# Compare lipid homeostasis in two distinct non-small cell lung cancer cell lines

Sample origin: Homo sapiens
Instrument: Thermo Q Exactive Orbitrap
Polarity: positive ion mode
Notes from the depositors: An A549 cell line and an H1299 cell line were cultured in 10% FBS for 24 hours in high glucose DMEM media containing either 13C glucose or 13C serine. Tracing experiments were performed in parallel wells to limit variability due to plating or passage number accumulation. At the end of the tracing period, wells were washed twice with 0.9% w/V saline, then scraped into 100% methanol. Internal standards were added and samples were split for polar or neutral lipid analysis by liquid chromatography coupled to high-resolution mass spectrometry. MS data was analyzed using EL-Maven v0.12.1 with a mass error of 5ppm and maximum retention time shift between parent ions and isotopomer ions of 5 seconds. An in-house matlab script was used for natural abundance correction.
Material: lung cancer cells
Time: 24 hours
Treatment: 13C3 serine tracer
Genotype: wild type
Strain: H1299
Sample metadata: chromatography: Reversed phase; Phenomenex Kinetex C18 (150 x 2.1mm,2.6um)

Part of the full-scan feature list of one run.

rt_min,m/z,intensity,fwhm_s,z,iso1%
13.28,887.9092,2.3e5,5,-,-
13.29,607.5658,5.5e5,6,1,51
13.29,698.5114,2.6e5,6,-,-
13.30,1492.1317,8.6e5,5,1,89
13.30,718.5633,7.9e5,2,-,-
13.30,1599.1186,3.3e5,4,1,99
13.30,1510.1657,3.0e5,5,-,-
13.30,840.5541,2.9e5,13,-,-
13.30,795.5553,2.9e5,6,-,-
13.30,602.4882,1.9e5,8,-,-
13.31,706.5280,1.3e6,6,1,40
13.31,1544.1537,7.0e5,3,-,-
13.31,1559.1785,6.9e5,5,1,129
13.31,1512.1012,5.4e5,4,1,136
13.31,1497.1627,5.0e5,4,1,128
13.31,1525.1014,3.4e5,6,1,142
13.31,550.4909,2.6e5,6,-,-
13.32,705.5257,1.5e6,9,-,-
13.32,522.5968,1.0e6,9,-,-
13.32,568.5347,6.0e5,5,1,47
13.32,1500.1362,3.3e5,9,1,119
13.32,563.5025,2.4e5,5,-,-
13.32,567.4983,2.0e5,7,-,-
13.32,804.4940,2.0e5,6,-,-
13.33,568.2957,1.5e6,130,-,-
13.33,708.5471,9.0e5,5,-,-
13.33,1550.1155,8.9e5,5,1,115
13.33,1574.1137,8.3e5,4,1,112
13.33,1535.1774,7.0e5,5,1,101
13.33,1532.0699,5.5e5,4,1,135
13.33,1477.0949,4.1e5,3,-,-
13.33,1524.1378,3.8e5,4,-,-
13.33,779.5778,3.2e5,4,-,-
13.33,739.5442,2.9e5,8,-,-
13.33,781.5747,2.7e5,11,-,-
13.33,1643.1800,2.3e5,8,-,-
13.34,601.5191,5.0e5,7,1,52
13.34,822.5402,4.7e5,12,-,-
13.34,972.7711,2.5e5,6,-,-
13.34,818.5808,2.4e5,3,-,-
